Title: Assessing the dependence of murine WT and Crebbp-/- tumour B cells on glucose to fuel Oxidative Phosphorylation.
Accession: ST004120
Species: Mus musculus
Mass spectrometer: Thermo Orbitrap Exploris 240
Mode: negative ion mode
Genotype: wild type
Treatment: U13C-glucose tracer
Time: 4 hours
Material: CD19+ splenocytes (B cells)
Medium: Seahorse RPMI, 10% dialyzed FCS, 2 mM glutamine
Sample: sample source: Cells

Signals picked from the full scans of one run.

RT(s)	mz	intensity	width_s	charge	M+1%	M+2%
672	294.868	4.5e4	90	-	-	-
674	330.039	3.4e4	100	-	-	-
675	195.033	2.4e5	39	1	20	-
676	194.030	8.6e4	84	-	-	-
678	117.929	1.7e5	4	-	-	-
678	350.860	1.0e5	4	-	-	-
678	114.934	7.6e4	4	-	-	-
681	411.090	7.0e4	85	-	-	-
682	286.013	1.9e5	196	-	-	-
682	193.026	1.4e5	73	-	-	-
682	338.989	4.3e4	114	-	-	-
684	170.997	6.7e5	20	-	-	-
685	192.920	1.3e5	225	-	-	-
686	78.959	3.5e5	69	-	-	-
691	195.033	2.6e5	62	-	-	-
692	78.919	3.3e4	153	-	-	-
695	201.077	4.7e4	216	-	-	-
695	197.040	3.6e4	87	-	-	-
698	198.954	5.7e4	228	-	-	-
699	236.921	5.4e4	125	-	-	-
699	170.082	3.7e4	338	-	-	-
700	347.987	4.5e4	112	-	-	-
702	111.009	9.0e4	100	-	-	-
702	227.092	3.6e4	218	-	-	-
704	81.046	6.2e5	20	-	-	-
705	164.035	3.9e4	185	-	-	-
708	276.932	3.7e4	203	-	-	-
708	209.009	3.6e4	16	-	-	-
709	192.911	3.5e5	4	-	-	-
709	273.883	2.3e5	4	-	-	-
709	117.929	2.2e5	4	-	-	-
709	350.860	1.6e5	4	-	-	-
709	196.903	1.2e5	4	-	-	-
709	114.934	1.1e5	4	-	-	-
709	196.904	8.4e4	6	-	-	-
709	274.880	6.2e4	8	-	-	-
709	118.927	5.6e4	9	-	-	-
709	176.895	5.3e4	10	-	-	-
711	307.995	9.0e4	178	-	-	-
712	238.108	1.4e5	334	-	-	-
712	199.098	4.7e4	290	-	-	-
713	173.046	6.1e4	289	-	-	-
714	521.983	5.6e4	61	-	-	-
716	208.935	4.4e4	142	-	-	-
719	273.883	1.6e5	4	-	-	-
719	350.860	1.1e5	4	-	-	-
723	81.046	5.8e5	10	-	-	-
724	170.997	5.6e5	4	-	-	-
727	98.967	1.2e5	559	-	-	-
731	145.098	4.7e4	11	-	-	-
732	226.108	3.8e4	310	-	-	-
733	193.026	8.9e4	17	-	-	-
736	94.982	3.2e4	14	-	-	-
738	112.937	3.6e4	20	-	-	-
738	243.087	3.5e4	166	-	-	-
738	140.966	3.3e4	220	-	-	-
739	258.891	6.9e4	244	-	-	-
741	196.976	7.1e4	10	-	-	-
743	165.058	7.3e4	28	-	-	-
745	235.954	9.3e4	153	-	-	-
745	313.931	5.8e4	112	-	-	-
745	386.182	3.2e4	133	-	-	-
748	81.046	5.9e5	18	-	-	-
751	174.955	1.0e5	122	-	-	-
753	154.947	2.3e5	168	-	-	-
753	343.063	9.1e4	113	-	-	-
753	185.046	3.5e4	332	-	-	-
754	169.098	3.4e5	261	1	10	-
754	315.045	5.9e4	12	-	-	-
754	229.062	4.4e4	14	-	-	-
755	239.140	1.9e5	325	1	15	-
755	131.083	1.2e5	13	-	-	-
755	293.063	1.0e5	13	-	-	-
755	384.192	8.9e4	11	1	17	-
755	362.148	4.9e4	14	-	-	-
755	301.051	4.1e4	13	-	-	-
755	391.040	3.5e4	9	-	-	-
756	235.079	8.9e4	14	-	-	-
756	271.081	7.1e4	12	-	-	-
756	178.060	5.1e4	13	-	-	-
759	73.030	4.1e5	105	-	-	-
759	173.958	1.4e5	122	-	-	-
764	165.058	7.2e4	30	-	-	-
767	196.905	3.8e4	8	-	-	-
770	170.997	4.8e5	18	-	-	-
771	232.925	1.7e5	184	-	-	-
775	377.142	5.2e4	225	-	-	-
778	170.997	4.7e5	15	-	-	-
778	206.047	1.9e5	257	-	-	-
778	162.960	8.3e4	123	-	-	-
781	250.037	7.9e4	240	-	-	-
781	74.994	6.3e4	232	-	-	-
782	293.176	5.4e4	238	-	-	-
782	240.022	4.3e4	206	-	-	-
783	80.965	6.9e5	11	-	-	-
783	81.046	5.4e5	7	-	-	-
784	165.058	6.9e4	10	-	-	-
792	81.046	5.3e5	16	-	-	-
792	117.929	2.7e5	4	-	-	-
792	114.934	1.3e5	4	-	-	-
792	118.918	1.1e5	4	-	-	-
792	118.927	6.4e4	4	-	-	-
792	330.914	3.2e4	124	-	-	-
794	238.128	5.5e4	238	-	-	-
795	165.058	6.8e4	10	1	21	-
796	91.022	4.9e5	82	-	-	-
797	162.960	8.8e4	13	-	-	-
798	80.965	7.0e5	13	-	-	-
800	170.997	4.8e5	19	-	-	-
800	355.098	3.4e4	128	-	-	-
801	91.022	4.4e5	9	-	-	-
802	272.883	6.9e5	4	-	-	-
802	117.929	2.9e5	4	-	-	-
802	192.911	2.7e5	4	-	-	-
802	273.883	1.3e5	4	-	-	-
802	114.934	1.3e5	4	-	-	-
802	196.903	1.2e5	4	-	-	-
802	350.860	9.6e4	7	-	-	-
802	118.927	8.2e4	4	-	-	-
802	118.918	7.2e4	4	-	-	-
802	196.904	6.8e4	7	-	-	-
804	408.891	5.4e4	145	-	-	-
808	74.025	1.3e5	57	-	-	-
809	165.058	7.4e4	23	-	-	-
812	416.834	3.6e4	108	-	-	-
814	406.902	1.6e5	104	-	-	-
814	430.873	4.6e4	111	-	-	-
814	234.926	4.1e4	143	-	-	-
815	170.997	4.2e5	8	-	-	-
817	312.904	4.9e4	85	-	-	-
819	195.906	5.2e5	4	-	-	-
819	272.883	3.8e5	4	-	-	-
819	192.911	1.8e5	4	-	-	-
819	273.883	7.3e4	5	-	-	-
819	196.903	7.1e4	5	-	-	-
819	196.904	3.9e4	8	-	-	-
822	266.038	4.0e4	190	-	-	-
825	170.997	4.2e5	8	-	-	-
826	81.046	5.2e5	59	-	-	-
827	76.988	6.0e4	6	-	-	-
831	407.902	3.6e4	101	-	-	-
832	272.883	7.0e5	4	-	-	-
832	117.929	5.1e5	4	-	-	-
832	192.911	3.5e5	4	-	-	-
832	90.971	3.0e5	293	-	-	-
832	114.934	2.2e5	4	-	-	-
832	196.903	1.5e5	5	-	-	-
832	273.883	1.3e5	4	-	-	-
832	118.927	1.2e5	7	-	-	-
832	118.918	9.7e4	4	-	-	-
832	310.902	3.8e4	7	-	-	-
832	473.283	3.5e4	17	-	-	-
833	580.258	5.9e4	273	-	-	-
835	73.030	4.0e5	19	-	-	-
835	332.896	4.7e4	96	-	-	-
836	268.071	3.6e4	223	-	-	-
839	328.925	2.0e5	123	1	17	-
842	305.994	5.5e4	170	-	-	-
843	162.960	1.0e5	44	-	-	-
845	165.058	7.2e4	27	-	-	-
847	91.022	4.7e5	32	-	-	-
847	250.948	2.4e5	121	-	-	-
848	172.970	1.5e5	119	-	-	-
851	74.025	1.2e5	12	-	-	-
855	94.993	3.7e5	91	-	-	-
858	254.919	1.5e5	116	-	-	-
859	165.058	7.0e4	21	-	-	-
862	96.970	6.6e5	15	-	-	-
862	154.960	5.4e4	115	-	-	-
863	91.022	4.5e5	38	-	-	-
863	314.886	9.9e4	115	-	-	-
867	392.863	3.8e4	101	-	-	-
867	118.051	3.6e4	252	-	-	-
869	354.878	7.2e4	59	-	-	-
872	356.867	3.5e4	129	-	-	-
873	162.960	1.9e5	30	-	-	-
873	156.943	1.3e5	213	-	-	-
876	96.970	5.8e5	8	-	-	-
877	74.025	1.3e5	22	-	-	-
879	81.046	4.5e5	11	-	-	-
879	94.993	3.7e5	10	-	-	-
880	180.958	7.2e4	59	-	-	-
880	376.860	5.6e4	31	-	-	-
880	444.199	3.2e4	167	-	-	-
883	272.019	9.5e4	65	-	-	-
884	290.029	7.6e4	63	-	-	-
884	294.911	7.4e4	52	-	-	-
884	280.873	4.0e4	185	-	-	-
885	194.952	1.3e5	94	-	-	-
886	316.894	4.5e4	20	-	-	-
888	96.970	5.3e5	4	-	-	-
888	94.993	3.8e5	21	-	-	-
888	312.011	1.9e5	26	1	8	-
888	222.915	1.9e5	65	-	-	-
888	196.936	5.5e4	52	-	-	-
888	178.934	3.7e4	26	-	-	-
888	346.845	3.3e4	27	-	-	-
889	234.945	7.6e4	25	-	-	-
891	117.929	3.1e5	4	-	-	-
891	272.883	2.2e5	4	-	-	-
